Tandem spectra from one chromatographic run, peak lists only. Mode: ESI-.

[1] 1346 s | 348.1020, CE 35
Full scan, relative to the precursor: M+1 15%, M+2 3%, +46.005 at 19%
207.0575|100
304.0988|85

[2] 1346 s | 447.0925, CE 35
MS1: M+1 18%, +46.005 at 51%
285.0465|100
327.1269|5

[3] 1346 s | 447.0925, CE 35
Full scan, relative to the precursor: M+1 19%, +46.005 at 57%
285.0590|100
327.0548|5

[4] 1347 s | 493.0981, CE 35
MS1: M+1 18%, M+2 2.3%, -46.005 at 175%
447.0237|100
331.1460|34
330.0003|10
361.2325|8
390.8732|4
475.1182|3
349.1049|2

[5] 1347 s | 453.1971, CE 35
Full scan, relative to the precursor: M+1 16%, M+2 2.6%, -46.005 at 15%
407.1579|100
431.2028|15
438.8956|3
416.9933|2

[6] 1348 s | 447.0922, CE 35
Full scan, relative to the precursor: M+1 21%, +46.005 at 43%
285.0894|100
327.0904|3

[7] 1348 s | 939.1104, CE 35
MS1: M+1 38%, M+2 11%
786.8986|100

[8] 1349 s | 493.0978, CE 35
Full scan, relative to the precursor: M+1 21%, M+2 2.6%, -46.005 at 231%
447.1146|100
331.1475|13
330.1669|3
349.2124|3
391.1105|2

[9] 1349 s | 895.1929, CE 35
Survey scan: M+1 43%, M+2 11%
447.0881|100
285.0871|13

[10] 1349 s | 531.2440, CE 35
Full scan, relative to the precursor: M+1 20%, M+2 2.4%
387.2922|100
429.1534|28
369.2103|24
469.0988|8
486.9991|8

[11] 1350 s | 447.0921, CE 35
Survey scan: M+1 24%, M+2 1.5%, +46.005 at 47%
285.0328|100
327.1047|3

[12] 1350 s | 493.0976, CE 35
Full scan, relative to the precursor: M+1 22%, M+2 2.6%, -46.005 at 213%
447.0862|100
331.1262|11
330.3141|3
361.2206|2
391.0554|2
349.3070|2

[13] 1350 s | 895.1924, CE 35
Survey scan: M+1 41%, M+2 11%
447.0875|100
285.0980|14

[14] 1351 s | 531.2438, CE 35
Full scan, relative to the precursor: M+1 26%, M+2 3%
387.2020|100
429.1229|28
369.2028|25
469.0638|9
487.0723|8

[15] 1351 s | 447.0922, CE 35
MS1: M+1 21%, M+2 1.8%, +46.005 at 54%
284.9974|100
327.0941|4

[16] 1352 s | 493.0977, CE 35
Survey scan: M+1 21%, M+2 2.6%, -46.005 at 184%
447.0743|100
331.1382|14
349.1956|3
330.0923|3
390.9547|2

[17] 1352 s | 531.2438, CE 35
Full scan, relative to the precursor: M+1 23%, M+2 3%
387.1748|100
429.0631|31
369.2896|24
486.9250|9
469.1297|8

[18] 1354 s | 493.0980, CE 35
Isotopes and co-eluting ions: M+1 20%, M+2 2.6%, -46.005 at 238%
447.2130|100
331.0963|16
314.9564|3
329.9834|2
475.1830|2
349.0536|2

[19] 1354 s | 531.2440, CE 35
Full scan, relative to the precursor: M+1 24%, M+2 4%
387.1828|100
429.0508|28
369.2639|26
469.0440|8
487.1190|7
463.1586|3
486.4493|2

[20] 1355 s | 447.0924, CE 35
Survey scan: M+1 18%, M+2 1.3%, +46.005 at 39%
285.0238|100
327.0328|6
357.0358|2

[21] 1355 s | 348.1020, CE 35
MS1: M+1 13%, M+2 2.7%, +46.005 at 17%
207.1265|100
304.0543|83

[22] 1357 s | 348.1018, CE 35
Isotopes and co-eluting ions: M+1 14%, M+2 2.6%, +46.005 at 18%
207.0084|100
304.1078|86

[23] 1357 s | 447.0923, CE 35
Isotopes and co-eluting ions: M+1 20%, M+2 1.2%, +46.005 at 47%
285.0455|100
327.0314|11
357.1374|5

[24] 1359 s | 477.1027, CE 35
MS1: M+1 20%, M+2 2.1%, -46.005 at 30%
315.0402|100
265.0625|59
169.1136|57
417.0837|50
235.0752|38
331.1014|22
163.0249|18
313.1669|16
211.0300|11
205.1333|11

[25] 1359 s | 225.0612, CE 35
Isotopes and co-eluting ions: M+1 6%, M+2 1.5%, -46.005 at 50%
179.0824|100
207.1348|78
163.1676|10
109.0720|5
181.2106|4
189.1239|4

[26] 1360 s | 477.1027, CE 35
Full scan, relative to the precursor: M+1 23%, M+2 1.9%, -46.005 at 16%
315.0453|100
265.0904|75
169.0280|66
416.9763|63
235.0436|42
331.1497|24
163.1446|22
313.0473|17
387.1465|13
441.0494|13

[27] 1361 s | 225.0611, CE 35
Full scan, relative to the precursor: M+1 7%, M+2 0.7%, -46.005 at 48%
179.0983|100
207.1069|91
163.1995|8
108.9987|5
189.1460|4
181.1779|4

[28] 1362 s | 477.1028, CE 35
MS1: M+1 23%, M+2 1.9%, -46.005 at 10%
315.1598|100
265.0478|85
417.0393|84
168.9984|81
235.0571|51
331.0846|29
163.1223|27
313.1556|23
440.9660|18
205.0392|16

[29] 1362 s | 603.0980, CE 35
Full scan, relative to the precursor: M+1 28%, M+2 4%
433.0297|100
450.9951|28
169.0413|7

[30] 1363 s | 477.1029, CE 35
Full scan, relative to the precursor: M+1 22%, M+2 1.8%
315.0063|100
265.0801|89
169.1072|75
417.0293|75
235.0713|50
331.0953|28
313.0876|24
163.1164|22
205.0602|16
211.0430|14

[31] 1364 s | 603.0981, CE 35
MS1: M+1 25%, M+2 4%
433.0359|100
450.9821|26
169.0535|5

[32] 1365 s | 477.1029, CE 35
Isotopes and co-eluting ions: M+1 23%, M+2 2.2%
314.9915|100
265.1812|89
417.0049|78
169.0618|77
235.1494|54
331.1041|29
163.0747|26
313.1420|24
441.0320|17
205.1300|16

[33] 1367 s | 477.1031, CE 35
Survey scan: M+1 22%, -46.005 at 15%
314.9911|100
265.0563|77
416.9651|67
168.9921|67
235.0879|46
331.1407|28
163.1122|23
313.0655|19
205.0967|14
386.9156|14

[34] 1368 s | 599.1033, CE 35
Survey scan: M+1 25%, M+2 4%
429.0551|100
447.0807|47
327.0817|34
369.0550|26
411.1458|18
357.1677|16
271.1746|8
393.1620|4

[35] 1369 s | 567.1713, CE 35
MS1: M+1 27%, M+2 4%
387.1575|100
357.1583|79
446.9869|67
477.0359|61
417.0496|41
459.1933|21
549.0515|18
429.2397|16
489.1502|11
507.0390|6

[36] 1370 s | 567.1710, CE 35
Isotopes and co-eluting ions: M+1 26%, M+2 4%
387.1368|100
357.1627|82
446.9966|64
477.0484|60
417.1188|43
459.1058|22
549.1752|20
429.1368|16
489.1151|11
507.0536|5

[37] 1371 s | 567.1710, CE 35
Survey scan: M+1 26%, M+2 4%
388.1305|100
448.0643|83
358.1815|75
478.0547|71
418.0792|49
357.1702|35
387.1501|33
550.0888|31
460.1450|21
430.1480|17

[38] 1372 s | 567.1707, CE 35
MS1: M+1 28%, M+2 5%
387.1245|100
357.1367|79
447.1014|68
476.9948|61
417.2412|40
459.1260|19
549.0566|18
429.0932|17
489.1710|11
507.0230|5

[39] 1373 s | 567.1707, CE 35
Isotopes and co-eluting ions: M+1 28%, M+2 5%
388.1832|100
448.1042|78
358.1068|75
478.0541|71
418.2432|49
387.3149|46
550.1801|34
357.0885|28
460.2036|20
477.2461|18

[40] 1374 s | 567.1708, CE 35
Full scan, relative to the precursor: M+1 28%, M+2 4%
387.1039|100
357.1213|80
447.0836|69
477.0358|60
417.1433|45
459.0859|21
549.1841|21
429.1313|17
489.1812|12
507.0850|5

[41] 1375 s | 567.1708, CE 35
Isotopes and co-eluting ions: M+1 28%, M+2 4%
388.2444|100
358.2227|83
478.0424|82
448.0996|67
418.1520|58
387.2249|40
550.0576|33
357.1563|28
460.1304|27
447.2144|25

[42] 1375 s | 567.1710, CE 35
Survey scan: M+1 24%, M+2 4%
387.1370|100
357.1321|82
447.0179|66
476.9922|60
417.1349|41
459.2139|20
549.2109|18
429.1839|17
489.0792|11
507.1325|5

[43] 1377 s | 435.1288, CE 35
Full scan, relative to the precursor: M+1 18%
315.1438|100
345.1618|11
417.1464|3

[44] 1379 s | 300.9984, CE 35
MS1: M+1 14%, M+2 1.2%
256.9884|100
228.9934|78
283.9352|40
184.9910|39
200.9925|15
245.1390|7
273.0460|6
258.0996|6
213.0670|6
230.1168|4

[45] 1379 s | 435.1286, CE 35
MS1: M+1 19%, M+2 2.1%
315.1013|100
345.1049|10
417.1767|3

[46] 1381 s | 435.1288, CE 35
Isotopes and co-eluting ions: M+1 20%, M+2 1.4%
315.1009|100
345.0932|11
417.1214|3

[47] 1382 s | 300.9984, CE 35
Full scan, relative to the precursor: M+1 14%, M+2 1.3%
300.9954|100
256.9953|92
228.9882|67
185.0512|39
284.0103|32
201.0918|13
245.0502|7
213.0210|6
258.0393|5
273.0992|5

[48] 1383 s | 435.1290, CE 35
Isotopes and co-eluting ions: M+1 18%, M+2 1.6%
315.0347|100
345.1143|10
417.1508|3

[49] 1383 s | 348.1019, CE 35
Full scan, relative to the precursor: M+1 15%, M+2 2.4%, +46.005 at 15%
207.0944|100
304.0686|85

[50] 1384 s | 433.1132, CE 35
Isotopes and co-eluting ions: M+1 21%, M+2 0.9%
313.0509|100
167.1209|26
343.1396|22
287.1584|16
415.1221|10
197.0767|5
269.1703|3

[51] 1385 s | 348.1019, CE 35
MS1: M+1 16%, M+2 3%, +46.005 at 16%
207.0524|100
303.9835|85

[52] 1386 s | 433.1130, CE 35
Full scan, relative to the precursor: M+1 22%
313.0249|100
167.0808|27
343.1620|24
287.1150|17
415.0449|11
197.1801|5
269.0861|3

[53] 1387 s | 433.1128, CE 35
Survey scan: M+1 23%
313.0082|100
167.0540|24
343.0984|20
287.0950|15
415.0501|10
197.1837|5
269.2090|3

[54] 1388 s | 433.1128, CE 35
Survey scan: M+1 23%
314.1021|100
313.0730|28
344.1317|22
167.0395|21
288.1609|19
168.0153|14
287.0491|13
416.1635|13
343.1269|5
197.0764|4

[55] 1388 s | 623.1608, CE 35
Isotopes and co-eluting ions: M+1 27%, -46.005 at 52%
577.0476|100

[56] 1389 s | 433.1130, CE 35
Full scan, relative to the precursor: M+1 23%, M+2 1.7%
313.0218|100
167.0825|27
342.9842|21
287.1699|17
415.0179|11
197.0824|6
269.1881|3

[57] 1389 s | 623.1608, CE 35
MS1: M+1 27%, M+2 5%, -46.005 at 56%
577.1025|100

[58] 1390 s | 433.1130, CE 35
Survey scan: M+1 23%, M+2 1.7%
314.0815|100
313.1172|33
344.0593|28
167.0098|26
288.0302|25
287.0721|17
168.1044|16
415.9948|10
343.1938|7
197.1697|5

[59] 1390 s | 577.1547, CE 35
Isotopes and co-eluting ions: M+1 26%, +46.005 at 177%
269.0548|100
413.0750|4
431.2062|3
457.1229|3
311.1234|2

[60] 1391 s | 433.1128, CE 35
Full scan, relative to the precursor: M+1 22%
312.9988|100
167.0827|28
343.1030|21
287.1336|16
415.0266|11
197.1458|6
269.0867|3

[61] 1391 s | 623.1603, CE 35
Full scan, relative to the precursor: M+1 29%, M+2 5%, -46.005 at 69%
577.1857|100

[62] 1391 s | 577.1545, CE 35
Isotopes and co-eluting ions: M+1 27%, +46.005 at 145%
269.0348|100
413.1472|5
431.1167|3
457.1551|3
311.1500|2

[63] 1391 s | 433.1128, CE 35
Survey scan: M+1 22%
314.0478|100
313.0117|27
167.0109|26
344.0197|26
288.1050|22
287.0723|19
415.9796|16
168.1446|15
198.0941|5
343.0026|5

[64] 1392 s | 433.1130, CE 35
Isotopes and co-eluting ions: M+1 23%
313.0396|100
167.0822|25
343.1129|23
287.0886|16
415.1232|10
197.1337|5
269.1304|4

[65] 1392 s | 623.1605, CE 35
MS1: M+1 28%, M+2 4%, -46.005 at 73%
577.1749|100

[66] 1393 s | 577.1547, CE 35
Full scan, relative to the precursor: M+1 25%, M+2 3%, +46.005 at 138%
269.0331|100
413.0770|5
431.1717|3
457.0916|2
311.1325|2

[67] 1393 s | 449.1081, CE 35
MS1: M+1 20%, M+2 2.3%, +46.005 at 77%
302.9891|100
285.0612|83
150.9760|19
323.0518|12
431.1817|6
177.1414|4

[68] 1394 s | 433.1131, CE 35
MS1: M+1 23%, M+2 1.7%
312.9537|100
167.0580|27
343.1227|23
287.1156|16
415.1061|11
197.1979|6
269.1446|3

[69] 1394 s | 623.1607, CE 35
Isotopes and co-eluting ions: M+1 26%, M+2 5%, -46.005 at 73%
577.1134|100

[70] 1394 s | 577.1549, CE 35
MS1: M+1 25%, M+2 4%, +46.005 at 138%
269.0092|100
413.0804|4
431.1438|4
457.1613|3
311.1498|2

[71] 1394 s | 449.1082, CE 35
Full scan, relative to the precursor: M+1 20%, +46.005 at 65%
302.9964|100
285.0369|83
151.0229|16
323.0713|10
431.1441|7
177.1157|3

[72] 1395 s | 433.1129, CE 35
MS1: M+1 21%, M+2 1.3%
313.0137|100
167.1133|26
343.1041|20
287.1248|18
415.0584|12
197.1683|5
269.1465|3

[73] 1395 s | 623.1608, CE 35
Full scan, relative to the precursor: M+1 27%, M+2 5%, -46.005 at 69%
577.1107|100

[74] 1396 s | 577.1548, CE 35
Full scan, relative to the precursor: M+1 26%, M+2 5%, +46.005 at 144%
269.0476|100
413.0959|4
431.1860|4
457.0314|2

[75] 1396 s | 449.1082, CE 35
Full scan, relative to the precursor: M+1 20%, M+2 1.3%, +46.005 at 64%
303.0166|100
285.0444|79
151.1147|17
323.0386|11
431.0822|7
177.1019|3
373.1395|3
287.1167|2

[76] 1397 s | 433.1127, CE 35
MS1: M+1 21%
312.9938|100
167.1148|29
343.1209|22
287.1731|17
415.0335|10
197.1846|6
269.1802|3

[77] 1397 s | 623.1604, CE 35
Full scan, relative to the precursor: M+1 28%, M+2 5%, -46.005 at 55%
577.0957|100

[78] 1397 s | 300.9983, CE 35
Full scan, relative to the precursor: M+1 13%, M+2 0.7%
300.9944|100
257.0215|87
229.0364|69
185.0935|32
284.0443|28
200.9860|13
244.9982|6
213.1250|6
258.1190|6
273.1479|6

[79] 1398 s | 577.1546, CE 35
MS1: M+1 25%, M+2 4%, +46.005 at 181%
269.0533|100
413.1237|4
431.0708|3
457.1606|3
311.0619|2

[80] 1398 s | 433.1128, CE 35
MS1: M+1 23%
313.0260|100
167.0898|28
343.1021|22
287.0681|16
415.0484|11
197.0993|5
269.1439|2

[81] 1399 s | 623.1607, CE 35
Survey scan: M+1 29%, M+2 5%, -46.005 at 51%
577.1949|100
585.0724|3

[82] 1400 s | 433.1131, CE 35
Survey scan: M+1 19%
312.9937|100
167.0679|25
343.0731|20
287.1905|15
415.1163|11
197.1384|6
269.1738|3

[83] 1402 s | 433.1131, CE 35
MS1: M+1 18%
312.9803|100
167.0595|28
343.0355|24
287.0836|19
415.0369|9
197.0717|5
269.1845|3

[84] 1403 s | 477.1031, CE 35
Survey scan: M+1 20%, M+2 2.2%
315.0637|100
300.0891|22
314.2228|18
462.0467|16
299.0498|8
313.2174|2

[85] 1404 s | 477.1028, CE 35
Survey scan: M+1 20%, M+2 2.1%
314.9947|100
300.0725|22
462.1274|17
313.9985|15
299.0792|8

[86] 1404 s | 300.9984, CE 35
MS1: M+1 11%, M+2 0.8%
256.9901|100
229.0368|74
185.0527|38
284.0082|33
201.1168|13
212.9947|7
258.0880|6
273.1284|5
245.0898|5
230.0864|4

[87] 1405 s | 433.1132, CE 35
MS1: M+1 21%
313.0312|100
167.1709|26
343.0693|21
287.1592|14
415.1405|10
271.2204|6
197.1263|5
269.1490|2

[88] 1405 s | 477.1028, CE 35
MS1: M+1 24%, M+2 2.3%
315.0541|100
300.0930|22
314.2623|21
462.0938|18
299.0867|8

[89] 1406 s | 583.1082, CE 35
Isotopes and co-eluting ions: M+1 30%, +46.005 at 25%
341.1115|100
431.0955|68
565.0551|33
395.1152|23
271.0933|21
241.0612|19
311.0778|18
377.1318|9
211.0908|7
413.1755|6

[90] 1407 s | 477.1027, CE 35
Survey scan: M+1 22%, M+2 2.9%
315.0929|100
300.0864|23
314.3255|23
462.0012|19
299.2216|10
313.3128|2

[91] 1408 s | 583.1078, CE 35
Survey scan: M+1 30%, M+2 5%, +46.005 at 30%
341.0895|100
431.0995|58
565.0812|34
395.1402|21
271.0869|21
241.0145|19
311.1223|19
377.1274|11
413.0771|7
168.9944|5

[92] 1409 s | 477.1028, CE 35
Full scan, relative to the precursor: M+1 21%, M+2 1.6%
314.9126|100
300.1119|20
462.0363|14
299.0617|7

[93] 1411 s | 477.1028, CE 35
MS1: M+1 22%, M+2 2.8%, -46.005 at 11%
315.0037|100
314.2761|22
300.0691|20
461.9818|15
299.0732|8
430.9454|2
313.2458|2

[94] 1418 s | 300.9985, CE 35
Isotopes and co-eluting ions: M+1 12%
257.0512|100
229.0193|71
185.0806|36
284.0684|29
201.1096|13
213.0632|7
258.1537|7
244.9903|7
227.1429|5
273.0915|4

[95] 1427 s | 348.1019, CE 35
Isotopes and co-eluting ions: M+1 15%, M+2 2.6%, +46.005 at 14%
207.0660|100
304.1022|90

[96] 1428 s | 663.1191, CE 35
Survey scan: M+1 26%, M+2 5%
493.1413|100
511.1055|78
602.3867|3
516.3235|2

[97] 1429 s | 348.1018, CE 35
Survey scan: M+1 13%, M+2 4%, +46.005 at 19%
207.0770|100
304.0541|78

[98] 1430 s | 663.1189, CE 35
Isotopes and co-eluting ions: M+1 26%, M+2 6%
492.9738|100
511.0289|90
602.4578|2
516.1569|2
349.1031|2

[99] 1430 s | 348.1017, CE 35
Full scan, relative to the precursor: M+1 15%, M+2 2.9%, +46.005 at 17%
207.0280|100
304.0458|85

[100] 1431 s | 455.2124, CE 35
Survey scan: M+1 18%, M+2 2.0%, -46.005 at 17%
409.1768|100

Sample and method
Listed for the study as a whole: Jatropha curcas, blank sample
Instrument: LTQ-Orbitrap XL (Thermo Fisher Scientific)
Sample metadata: isolate: KDRI2022_SE15_JC0001; dev stage: stage 1 (female flower-buds); organism: Jatropha curcas; tissue: fruit
Study: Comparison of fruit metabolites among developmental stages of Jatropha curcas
